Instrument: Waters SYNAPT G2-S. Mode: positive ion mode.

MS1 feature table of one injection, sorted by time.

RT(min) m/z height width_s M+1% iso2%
2.52 326.196 1.3e4 15 18 -
2.52 237.074 6.5e3 49 - -
2.52 308.149 5.1e3 20 - -
2.52 318.227 3.5e3 12 - -
2.52 280.119 2.8e3 49 - -
2.52 305.099 2.4e3 20 - -
2.60 302.196 9.6e4 17 14 -
2.60 239.089 1.4e4 17 - -
2.60 162.055 1.1e4 29 - -
2.60 199.021 7.6e3 57 - -
2.60 236.092 5.6e3 17 - -
2.60 190.086 4.7e3 20 - -
2.60 335.073 4.4e3 25 - -
2.60 316.211 4.0e3 25 - -
2.60 269.136 3.9e3 29 - -
2.66 225.110 1.2e5 17 - -
2.66 135.044 2.8e4 17 - -
2.66 381.116 8.9e3 17 - -
2.66 216.062 6.1e3 20 - -
2.66 149.097 5.9e3 21 - -
2.66 205.086 5.7e3 17 - -
2.66 247.093 5.5e3 12 - -
2.66 215.103 4.0e3 37 - -
2.66 260.091 3.3e3 21 - -
2.66 355.100 2.7e3 57 - -
2.74 241.104 3.8e4 17 - -
2.74 328.211 2.4e4 17 18 -
2.74 374.084 2.2e4 17 - -
2.74 211.144 1.3e4 29 - -
2.74 266.102 9.2e3 29 - -
2.74 387.125 3.5e3 17 - -
2.74 297.144 3.4e3 29 - -
2.74 299.146 3.2e3 25 - -
2.74 119.086 3.1e3 20 - -
2.79 237.074 7.7e3 20 - -
2.79 191.107 2.4e3 57 - -
2.87 148.076 3.9e4 28 - -
2.87 199.021 1.3e4 15 - -
2.87 206.080 7.1e3 20 - -
2.87 151.076 6.0e3 15 - -
2.87 193.086 5.7e3 15 - -
2.87 109.065 4.7e3 20 - -
2.87 197.080 3.7e3 28 - -
2.93 285.185 3.1e4 15 - -
2.93 121.029 1.8e4 25 - -
2.93 265.105 5.8e3 25 - -
2.93 229.120 5.1e3 20 - -
2.93 194.079 3.9e3 12 - -
2.93 249.111 3.4e3 61 - -
2.93 207.101 3.4e3 64 - -
2.93 307.115 3.1e3 20 - -
2.99 279.131 7.8e4 12 - -
2.99 344.206 3.9e4 15 19 -
2.99 397.110 1.4e4 20 - -
2.99 130.050 9.5e3 15 - -
2.99 221.079 9.2e3 15 - -
2.99 240.123 8.4e3 15 - -
2.99 137.060 8.2e3 15 - -
2.99 383.131 7.1e3 40 - -
2.99 301.113 5.1e3 28 - -
2.99 129.067 4.2e3 15 - -
2.99 163.076 3.8e3 15 - -
2.99 274.105 3.5e3 17 - -
3.07 239.089 2.5e4 17 - -
3.07 399.125 1.6e4 17 - -
3.07 223.095 7.7e3 20 - -
3.07 407.094 7.3e3 12 - -
3.07 483.146 4.4e3 25 - -
3.07 359.130 2.4e3 20 - -
3.13 271.079 2.6e4 12 - -
3.13 209.079 6.5e3 17 - -
3.13 123.081 5.7e3 17 - -
3.13 120.081 5.3e3 17 - -
3.13 316.212 4.7e3 28 - -
3.13 323.157 4.1e3 32 17 -
3.13 463.120 2.8e3 17 - -
3.21 291.131 8.0e3 21 - -
3.21 367.134 7.5e3 17 - -
3.21 269.149 3.8e3 17 - -
3.27 191.070 2.8e4 13 - -
3.27 288.084 6.6e3 20 - -
3.27 107.050 2.4e3 17 - -
3.35 330.227 1.6e4 15 25 -
3.35 206.081 1.0e4 20 - -
3.35 188.071 6.5e3 23 - -
3.35 387.162 5.7e3 12 - -
3.35 260.090 3.4e3 20 - -
3.35 160.076 3.2e3 32 - -
3.35 253.104 2.4e3 32 - -
3.41 284.185 4.1e4 12 - -
3.41 483.146 1.2e4 20 - -
3.41 267.122 8.3e3 20 13 -
3.41 473.198 7.0e3 16 - -
3.41 427.157 5.0e3 28 - -
3.41 287.146 3.9e3 28 - -
3.41 327.105 3.8e3 33 - -
3.46 165.091 2.0e4 12 - -
3.46 385.146 1.7e4 15 16 -
3.46 239.139 1.7e4 20 - -
3.46 209.115 3.0e3 33 - -
3.46 137.097 2.4e3 15 - -
3.54 346.222 4.2e4 16 18 -
3.54 221.079 1.1e4 16 - -
3.54 135.045 9.9e3 33 - -
3.54 181.086 9.0e3 16 - -
3.54 135.081 5.1e3 25 - -
3.54 429.185 4.0e3 16 - -
3.54 469.178 2.6e3 25 - -
3.60 462.232 1.5e4 20 23 -
3.60 415.099 1.5e4 13 - -
3.60 407.095 5.8e3 23 - -
3.60 209.080 2.6e3 23 - -
3.68 170.060 2.2e5 13 - -
3.68 115.055 9.5e3 16 - -
3.68 337.089 8.9e3 20 - -
3.68 391.100 8.5e3 16 - -
3.68 285.186 3.1e3 23 - -
3.68 215.068 2.3e3 12 - -
3.74 349.089 4.0e4 25 - -
3.74 344.242 9.0e3 12 - -
3.74 151.076 8.0e3 16 - -
3.74 304.157 7.7e3 20 14 -
3.74 199.021 7.5e3 16 - -
3.74 316.211 2.5e3 23 - -
3.74 305.135 2.4e3 36 - -
3.74 209.117 2.4e3 20 - -
3.82 483.146 1.7e4 23 22 5
3.82 302.196 1.1e4 12 - -
3.82 359.130 4.4e3 16 - -
3.82 207.101 3.7e3 15 - -
3.88 481.130 6.9e3 12 - -
3.88 383.131 5.7e3 20 - -
3.88 165.055 3.2e3 16 - -
3.88 223.096 2.4e3 20 - -
3.93 131.050 1.2e5 12 - -
3.93 103.055 7.3e4 12 - -
3.93 449.141 3.3e4 20 - -
3.93 415.099 1.2e4 20 - -
3.93 118.066 7.1e3 15 - -
3.93 233.117 6.6e3 20 - -
3.93 425.143 5.3e3 12 20 -
3.93 137.060 3.3e3 20 - -
3.93 407.131 3.0e3 15 34 -
3.93 263.089 2.7e3 15 - -
3.93 215.107 2.5e3 23 - -
3.93 251.126 2.4e3 15 - -
4.01 185.115 4.8e3 16 - -
4.01 199.181 2.9e3 28 - -
4.01 274.201 2.7e3 28 - -
4.07 638.023 2.4e4 12 - -
4.21 509.161 1.7e4 20 - -
4.21 227.059 9.3e3 25 - -
4.21 369.151 5.6e3 16 - -
4.21 265.105 5.0e3 16 13 -
4.21 333.130 3.5e3 25 - -
4.21 399.161 2.7e3 16 - -
4.29 239.139 1.8e4 25 - -
4.34 397.146 4.2e3 20 - -
4.34 221.116 2.3e3 25 - -
4.40 130.066 1.2e5 20 - -
4.40 519.219 2.0e4 20 - -
4.40 306.136 1.1e4 12 - -
4.40 303.195 7.7e3 15 - -
4.40 257.190 7.7e3 23 - -
4.40 285.185 5.9e3 15 17 -
4.40 409.146 2.6e3 20 - -
4.48 293.147 4.1e5 16 12 1
4.48 271.165 2.0e5 16 - -
4.48 369.151 9.0e4 13 16 -
4.48 130.050 4.1e4 16 - -
4.48 254.139 2.5e4 25 - -
4.48 129.066 2.3e4 16 - -
4.48 147.077 2.1e4 16 - -
4.48 315.129 1.7e4 12 13 -
4.48 125.096 1.5e4 20 6 -
4.48 311.148 8.1e3 20 - -
4.48 253.154 6.4e3 16 - -
4.48 328.212 5.7e3 16 - -
4.48 276.120 5.2e3 20 - -
4.48 391.133 4.6e3 16 - -
4.48 135.117 2.9e3 13 - -
4.48 455.182 2.9e3 16 - -
4.48 209.115 2.7e3 12 - -
4.48 107.086 2.7e3 16 - -
4.48 265.143 2.7e3 28 - -
4.48 225.160 2.6e3 16 - -
4.48 283.094 2.3e3 12 - -
4.54 429.172 7.2e4 20 18 -
4.54 445.141 7.5e3 12 - -
4.54 149.133 5.7e3 23 - -
4.54 223.072 5.3e3 20 - -
4.54 390.079 4.8e3 25 - -
4.54 253.141 3.8e3 32 - -
4.54 451.154 3.4e3 20 - -
4.54 195.138 2.6e3 23 - -
4.54 269.136 2.5e3 20 - -
4.54 140.069 2.3e3 222 - -
4.62 203.110 1.0e4 16 - -
4.75 285.185 2.1e4 12 - -
4.75 286.201 7.0e3 20 - -
4.75 239.180 5.3e3 23 - -
4.75 303.195 4.0e3 25 - -
4.75 299.200 3.3e3 20 - -
4.75 333.130 2.6e3 20 - -
4.81 190.933 2.5e3 182 - -
4.87 328.211 5.7e3 15 - -
4.95 167.070 2.9e3 20 - -
4.95 121.065 2.4e3 31 - -
5.00 330.227 8.0e4 12 - -
5.00 195.912 4.3e3 173 - -
5.00 413.140 4.3e3 24 - -
5.00 165.091 3.4e3 28 - -
5.00 537.228 3.1e3 13 - -
5.08 267.120 2.6e4 13 - -
5.08 209.117 4.1e3 21 - -
5.08 113.964 3.0e3 243 - -
5.08 385.146 2.8e3 20 6 -
5.14 297.166 2.4e3 15 - -
5.28 450.175 3.4e4 15 - -
5.33 299.200 6.5e3 12 - -
5.33 253.195 3.3e3 23 - -
5.33 429.172 2.7e3 20 - -
5.41 286.201 9.6e5 16 14 2
5.41 227.127 3.2e4 24 - -
5.41 308.183 5.3e3 20 - -
5.41 137.988 4.1e3 222 - -
5.55 463.156 1.3e5 13 20 -
5.55 330.227 5.9e4 16 - -
5.55 151.076 4.8e4 16 - -
5.55 247.132 1.8e4 13 - -
5.55 265.142 6.7e3 21 - -
5.55 229.122 5.0e3 25 - -
5.55 203.106 3.0e3 25 - -
5.80 286.201 6.0e4 15 15 -
5.80 328.211 9.9e3 20 - -
5.80 130.050 4.8e3 15 - -
5.80 227.127 2.7e3 20 - -
5.80 425.142 2.3e3 15 - -
5.88 267.121 2.8e4 20 - -
5.88 207.101 7.0e3 17 - -
5.88 249.111 4.8e3 17 - -
5.88 231.101 3.2e3 24 - -
5.88 125.097 2.7e3 20 - -
5.88 203.106 2.4e3 57 - -
5.94 519.218 3.7e4 17 - -
5.94 130.066 3.5e4 37 - -
5.94 303.195 1.3e4 25 - -
5.94 257.190 1.1e4 20 - -
5.94 285.184 9.9e3 17 - -
5.94 239.179 5.0e3 25 - -
5.94 501.228 3.7e3 24 - -
6.02 469.203 3.7e4 21 - -
6.02 341.120 1.5e4 17 - -
6.02 450.175 1.2e4 25 29 -
6.02 199.021 5.7e3 17 - -
6.02 235.169 4.5e3 25 - -
6.02 180.102 4.4e3 17 - -
6.02 385.146 3.9e3 29 - -
6.02 298.201 3.8e3 17 - -
6.02 137.060 3.2e3 17 - -
6.02 467.187 3.2e3 25 - -
6.08 330.227 1.7e5 13 21 5
6.08 477.172 4.6e4 17 - -
6.08 165.091 2.5e4 17 - -
6.08 463.156 1.8e4 13 - -
6.08 431.188 1.1e4 25 - -
6.08 151.075 9.1e3 17 - -
6.08 533.234 6.4e3 20 20 -
6.08 293.136 5.2e3 20 - -
6.08 372.237 4.8e3 17 - -
6.08 279.158 4.2e3 79 - -
6.08 247.132 3.8e3 17 - -
6.08 287.126 2.8e3 25 - -
6.08 229.142 2.4e3 17 - -
6.16 229.086 6.8e4 24 - -
6.16 308.185 1.6e4 15 - -
6.16 455.187 5.6e3 29 - -
6.16 314.220 4.9e3 32 - -
6.16 400.269 3.1e3 20 - -
6.16 221.080 2.4e3 17 - -
6.16 247.094 2.3e3 12 - -
6.22 464.190 9.0e4 29 - -
6.22 565.260 4.6e4 12 29 -
6.22 273.110 1.6e4 29 - -
6.22 332.183 1.4e4 25 - -
6.22 507.257 9.5e3 29 - -
6.22 285.184 7.5e3 17 - -
6.22 131.086 6.7e3 25 - -
6.22 145.065 6.4e3 20 - -
6.22 255.210 5.0e3 32 - -
6.22 324.180 4.2e3 24 - -
6.22 291.117 4.0e3 20 - -
6.22 105.070 3.2e3 29 - -
6.22 596.188 2.8e3 25 - -
6.22 219.138 2.6e3 24 - -
6.22 435.162 2.5e3 29 - -
6.22 115.055 2.5e3 37 - -
6.22 471.216 2.4e3 20 - -
6.28 300.216 4.6e5 16 15 2
6.28 457.203 9.0e4 12 20 -
6.28 223.169 1.0e4 16 - -
6.28 205.158 5.6e3 29 - -
6.28 151.112 5.4e3 24 - -
6.28 237.148 4.5e3 16 - -
6.28 263.126 4.5e3 20 - -
6.28 281.172 4.4e3 24 - -
6.28 139.112 4.3e3 16 - -
6.28 399.200 4.0e3 16 - -
6.28 187.148 3.9e3 24 - -
6.28 161.096 3.7e3 20 - -
6.28 549.231 2.8e3 16 - -
6.28 289.216 2.4e3 44 - -
6.36 347.221 9.4e4 17 22 -
6.36 329.210 5.7e4 12 - -
6.36 411.162 1.7e4 17 20 -
6.36 274.143 8.9e3 29 - -
6.36 437.178 7.7e3 20 - -
6.36 299.200 6.6e3 20 - -
6.36 317.210 6.0e3 20 - -
6.36 133.101 5.1e3 24 - -
6.36 235.131 5.0e3 17 - -
6.36 261.148 4.0e3 24 - -
6.36 409.145 3.5e3 41 22 -
6.36 217.032 3.1e3 44 - -
6.36 296.126 3.0e3 34 - -
6.36 491.265 2.9e3 20 - -
6.36 251.179 2.8e3 32 - -
6.36 281.136 2.6e3 20 - -
6.36 145.102 2.5e3 58 - -
6.36 273.220 2.4e3 25 - -
6.42 310.201 3.4e6 13 17 -
6.42 251.128 7.7e4 13 - -
6.42 477.172 4.7e4 13 - -
6.42 412.283 4.3e4 17 - -
6.42 165.091 3.1e4 17 - -
6.42 430.294 2.8e4 24 25 -
6.42 253.195 2.0e4 17 - -
6.42 271.205 2.0e4 17 - -
6.42 121.102 1.9e4 17 - -
6.42 505.239 1.7e4 17 - -
6.42 447.236 1.6e4 29 - -
6.42 149.096 1.6e4 17 - -
6.42 358.258 1.5e4 17 23 -
6.42 337.252 5.7e3 24 - -
6.42 259.132 4.2e3 13 - -
6.42 233.116 4.2e3 17 - -
6.42 201.055 3.9e3 29 - -
6.42 245.154 3.4e3 20 - -
6.42 118.065 3.0e3 54 - -
6.42 159.117 2.8e3 49 - -
6.42 231.138 2.8e3 37 - -
6.42 171.117 2.5e3 29 - -
6.42 197.132 2.4e3 20 - -
6.42 435.199 2.4e3 42 - -
6.50 476.190 6.4e3 32 - -
6.56 326.196 1.4e5 17 - -
6.56 336.216 1.0e5 20 - -
6.56 287.200 6.2e4 20 - -
6.56 185.096 3.9e4 20 - -
6.56 549.266 2.4e4 20 32 -
6.56 413.177 2.1e4 17 - -
6.56 529.260 7.1e3 44 - -
6.56 269.189 6.5e3 44 - -
6.56 354.227 4.2e3 25 20 -
6.56 413.265 3.3e3 114 - -
6.56 427.193 3.0e3 29 - -
6.56 172.976 2.6e3 54 - -
6.56 229.159 2.6e3 29 - -
6.56 153.070 2.6e3 20 - -
6.56 481.203 2.6e3 25 - -
6.56 141.070 2.5e3 29 - -
6.56 205.122 2.4e3 17 - -
6.56 453.171 2.4e3 25 - -
6.56 152.062 2.3e3 29 - -
6.64 135.117 2.8e4 16 - -
6.64 365.120 1.0e4 25 - -
6.64 177.091 9.3e3 32 - -
6.64 400.269 5.7e3 12 - -
6.64 107.086 5.4e3 16 - -
6.64 275.163 4.8e3 20 - -
6.64 199.021 4.6e3 25 - -
6.64 109.102 3.0e3 20 - -
6.64 143.086 2.9e3 36 - -
6.70 312.217 3.5e5 17 16 -
6.70 356.243 3.2e4 17 19 -
6.70 451.193 1.7e4 29 - -
6.70 253.143 1.2e4 20 - -
6.70 439.193 5.8e3 20 22 -
6.70 275.125 4.9e3 29 - -
6.70 334.199 3.7e3 20 - -
6.76 204.087 1.5e4 16 - -
6.76 344.242 1.4e4 24 - -
6.76 138.055 1.3e4 20 - -
6.76 367.136 9.5e3 20 - -
6.76 295.151 7.3e3 20 - -
6.76 277.141 5.6e3 16 - -
6.76 437.214 4.7e3 20 - -
6.76 607.308 3.8e3 20 - -
6.76 191.106 3.4e3 37 - -
6.76 151.076 3.1e3 25 - -
